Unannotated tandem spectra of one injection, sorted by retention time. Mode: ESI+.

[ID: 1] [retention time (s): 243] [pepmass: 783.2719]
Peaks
1. (127.0384,33)
2. (137.0947,27)
3. (161.0958,64)
4. (165.0906,100)
5. (179.1055,16)
6. (189.0905,38)
7. (207.1022,82)
8. (217.0500,38)
9. (225.1131,31)
10. (235.0602,21)
11. (309.1334,42)
12. (312.1794,19)
13. (351.1459,21)
14. (369.1533,45)
END

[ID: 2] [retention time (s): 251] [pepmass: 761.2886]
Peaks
1. (127.0385,29)
2. (137.0968,24)
3. (161.0961,57)
4. (165.0910,100)
5. (189.0897,36)
6. (207.1006,80)
7. (208.1050,21)
8. (217.0508,19)
9. (225.1122,38)
10. (259.0594,15)
11. (309.1319,23)
12. (351.1458,31)
13. (369.1544,36)
14. (513.1927,15)
END

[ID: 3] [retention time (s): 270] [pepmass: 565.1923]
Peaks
1. (71.0476,5)
2. (85.0272,9)
3. (127.0377,10)
4. (129.0558,5)
5. (145.0482,5)
6. (153.0193,12)
7. (171.0335,5)
8. (195.0353,5)
9. (207.0686,7)
10. (257.0807,100)
11. (258.0833,28)
12. (563.2425,17)
END

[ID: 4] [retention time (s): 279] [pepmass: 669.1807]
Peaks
1. (175.0391,4)
2. (207.0656,38)
3. (208.0703,7)
4. (301.0698,100)
5. (302.0707,14)
6. (343.0780,6)
7. (540.0098,4)
8. (622.0276,98)
9. (623.0346,14)
END

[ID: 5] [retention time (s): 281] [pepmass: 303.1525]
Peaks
1. (177.0737,4)
2. (186.0849,6)
3. (218.0958,4)
4. (250.1065,6)
5. (256.1028,15)
6. (265.1070,26)
7. (267.1052,5)
8. (271.1445,5)
9. (279.1443,4)
10. (285.1318,4)
11. (288.1496,16)
12. (289.1563,9)
13. (294.1459,43)
14. (303.1537,100)
END

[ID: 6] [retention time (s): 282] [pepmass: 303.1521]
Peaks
1. (191.0752,7)
2. (207.1070,4)
3. (212.0983,4)
4. (227.1084,5)
5. (250.1034,13)
6. (256.1028,17)
7. (265.1071,36)
8. (274.1482,4)
9. (280.1566,4)
10. (285.1415,5)
11. (288.1468,19)
12. (289.1561,6)
13. (294.1477,44)
14. (303.1520,100)
END

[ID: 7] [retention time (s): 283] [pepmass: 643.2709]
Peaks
1. (147.0425,7)
2. (175.0383,34)
3. (176.0414,10)
4. (207.0644,100)
5. (208.0679,46)
6. (303.1512,26)
7. (313.0701,46)
8. (314.0739,60)
9. (315.0777,16)
10. (575.2874,47)
11. (576.2932,11)
12. (589.3358,14)
13. (640.1736,11)
14. (643.2633,75)
END

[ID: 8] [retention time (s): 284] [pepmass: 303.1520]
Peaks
1. (183.0783,3)
2. (198.0658,4)
3. (200.0810,4)
4. (212.0995,4)
5. (218.0997,4)
6. (250.1024,8)
7. (256.1017,20)
8. (265.1069,28)
9. (280.1496,3)
10. (285.1413,5)
11. (288.1452,16)
12. (289.1526,5)
13. (294.1468,50)
14. (303.1516,100)
END

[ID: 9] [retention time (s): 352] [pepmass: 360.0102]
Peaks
1. (197.0438,10)
2. (301.0690,5)
3. (329.0652,100)
4. (330.0701,16)
5. (344.0910,7)
END

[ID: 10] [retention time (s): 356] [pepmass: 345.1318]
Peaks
1. (153.0211,4)
2. (167.0329,5)
3. (168.0394,13)
4. (178.0265,3)
5. (181.0131,5)
6. (189.0035,3)
7. (196.0356,22)
8. (197.0421,3)
9. (211.0589,100)
10. (212.0610,12)
11. (282.0905,4)
END

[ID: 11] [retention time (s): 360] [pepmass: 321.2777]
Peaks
1. (127.0733,8)
2. (139.0726,7)
3. (209.1509,100)
4. (210.1534,12)
5. (321.2754,15)
END

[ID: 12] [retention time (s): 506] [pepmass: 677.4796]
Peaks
1. (133.0874,3)
2. (184.0701,3)
3. (677.4816,100)
END

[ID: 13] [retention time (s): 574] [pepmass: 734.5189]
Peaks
1. (184.0745,3)
2. (262.2531,1)
3. (263.2535,1)
4. (280.2607,2)
5. (281.2601,1)
6. (298.2764,2)
7. (534.4802,1)
8. (535.4937,1)
9. (552.4939,5)
10. (553.4918,2)
11. (570.5107,3)
12. (571.5068,1)
13. (734.5178,100)
END

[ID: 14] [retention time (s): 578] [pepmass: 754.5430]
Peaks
1. (184.0737,4)
2. (500.3239,1)
3. (574.4827,1)
4. (754.5440,100)
END

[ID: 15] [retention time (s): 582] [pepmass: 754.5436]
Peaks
1. (184.0732,16)
2. (578.5154,3)
3. (579.5314,3)
4. (754.5432,100)
END

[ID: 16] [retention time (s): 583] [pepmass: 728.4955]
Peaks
1. (262.2497,14)
2. (263.2400,6)
3. (272.2597,7)
4. (280.2622,15)
5. (298.2734,9)
6. (534.4852,12)
7. (552.4993,53)
8. (553.5013,12)
9. (570.5078,15)
10. (571.5204,6)
11. (599.5038,29)
12. (600.5085,16)
13. (725.5350,9)
14. (728.4951,100)
END

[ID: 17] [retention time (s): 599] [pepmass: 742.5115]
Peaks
1. (262.2523,100)
2. (263.2566,28)
3. (280.2632,18)
4. (414.2138,39)
5. (416.2082,21)
6. (516.4772,34)
7. (534.4871,29)
8. (601.5176,25)
9. (602.5301,14)
10. (603.5339,28)
11. (605.5468,14)
12. (696.5443,18)
13. (738.5392,37)
14. (739.5438,53)
END

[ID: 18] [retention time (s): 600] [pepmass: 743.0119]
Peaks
1. (184.0737,14)
2. (250.2507,13)
3. (262.2532,100)
4. (263.2574,23)
5. (280.2641,15)
6. (355.1986,13)
7. (414.2159,21)
8. (516.4756,19)
9. (534.4862,20)
10. (542.4901,11)
11. (560.5072,11)
12. (601.5226,13)
13. (603.5317,18)
14. (739.5405,24)
END

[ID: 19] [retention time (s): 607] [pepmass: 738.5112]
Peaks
1. (184.0735,6)
2. (260.2366,4)
3. (262.2540,3)
4. (263.2388,5)
5. (304.2664,4)
6. (597.4874,100)
7. (598.4908,42)
8. (599.4937,11)
9. (601.5204,4)
10. (736.5236,5)
END

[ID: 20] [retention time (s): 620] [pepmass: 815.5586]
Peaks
1. (157.1034,3)
2. (184.0732,30)
3. (215.1509,2)
4. (447.2950,3)
5. (505.3352,5)
6. (631.5698,3)
7. (633.5804,6)
8. (634.5862,3)
9. (673.6117,30)
10. (674.6209,14)
11. (675.6170,5)
12. (737.5093,2)
13. (813.6891,2)
14. (815.5592,100)
END

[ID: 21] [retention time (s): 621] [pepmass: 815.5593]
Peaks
1. (99.0815,3)
2. (157.1030,4)
3. (184.0731,44)
4. (185.0757,4)
5. (263.2384,3)
6. (389.2453,4)
7. (447.2925,4)
8. (563.3763,4)
9. (633.5837,12)
10. (634.5782,5)
11. (673.6141,36)
12. (674.6185,15)
13. (675.6224,5)
14. (815.5596,100)
END

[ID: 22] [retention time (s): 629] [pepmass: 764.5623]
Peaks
1. (164.0047,1)
2. (184.0721,7)
3. (185.0723,1)
4. (764.5649,100)
END

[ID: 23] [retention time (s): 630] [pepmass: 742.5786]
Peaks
1. (148.9993,13)
2. (250.2564,10)
3. (262.2527,100)
4. (263.2553,26)
5. (280.2599,15)
6. (290.2827,26)
7. (544.5095,41)
8. (545.5095,13)
9. (546.5278,13)
10. (562.5186,29)
11. (599.4974,16)
12. (601.5113,12)
13. (603.5384,15)
14. (740.5653,12)
END

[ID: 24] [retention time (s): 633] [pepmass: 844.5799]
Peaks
1. (117.0908,2)
2. (175.1365,3)
3. (184.0741,4)
4. (186.1223,5)
5. (389.2473,2)
6. (447.2983,3)
7. (448.2959,2)
8. (505.3368,4)
9. (563.3831,3)
10. (621.4152,4)
11. (659.6014,10)
12. (660.6003,5)
13. (679.4622,4)
14. (844.5808,100)
END

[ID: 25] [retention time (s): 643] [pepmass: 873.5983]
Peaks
1. (117.0897,3)
2. (157.1007,3)
3. (175.1324,3)
4. (186.1221,5)
5. (215.1448,2)
6. (447.2933,5)
7. (506.3383,2)
8. (563.3788,3)
9. (575.5045,4)
10. (621.4174,3)
11. (679.4605,3)
12. (795.5496,3)
13. (853.5837,3)
14. (873.6023,100)
END

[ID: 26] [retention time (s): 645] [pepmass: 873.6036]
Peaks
1. (117.0892,3)
2. (215.1452,2)
3. (389.2448,3)
4. (447.2927,3)
5. (505.3367,4)
6. (563.3762,5)
7. (575.5042,8)
8. (621.4216,5)
9. (622.4285,2)
10. (679.4526,3)
11. (737.5081,3)
12. (738.5045,3)
13. (853.5869,3)
14. (873.6013,100)
END

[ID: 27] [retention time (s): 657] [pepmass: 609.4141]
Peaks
1. (157.1062,4)
2. (389.2443,4)
3. (447.2901,11)
4. (505.3372,6)
5. (561.3688,4)
6. (609.4118,100)
END

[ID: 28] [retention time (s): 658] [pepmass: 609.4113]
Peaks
1. (157.1026,5)
2. (310.3110,5)
3. (313.2029,5)
4. (438.8092,4)
5. (447.2885,5)
6. (606.4158,4)
7. (609.4125,100)
END

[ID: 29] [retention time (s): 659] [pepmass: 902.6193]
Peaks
1. (175.1347,3)
2. (389.2520,2)
3. (447.2851,3)
4. (505.3380,4)
5. (563.3768,5)
6. (577.5128,2)
7. (601.5209,3)
8. (602.5248,3)
9. (603.5347,2)
10. (621.4194,3)
11. (679.4673,4)
12. (795.5482,3)
13. (900.6486,3)
14. (902.6250,100)
END

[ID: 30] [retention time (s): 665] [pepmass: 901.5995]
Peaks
1. (117.0907,3)
2. (157.1223,4)
3. (258.1603,3)
4. (475.2865,7)
5. (591.3729,4)
6. (601.5284,3)
7. (649.4125,4)
8. (707.4538,4)
9. (765.4973,4)
10. (823.5452,3)
11. (881.5867,3)
12. (899.1290,6)
13. (899.6122,4)
14. (901.5995,100)
END

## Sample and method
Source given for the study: food metagenome
Acquired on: maXis
Sample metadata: food category: food_source_plant; setting: solid material, frozen; extract: ethanol-water (19:1); method: C18 reverse phase UHPLC, ESI positive, Bruker maXis impact HD; material: Grapefruit_raw
Title: GFOP - Food - Beverage - Data set 1
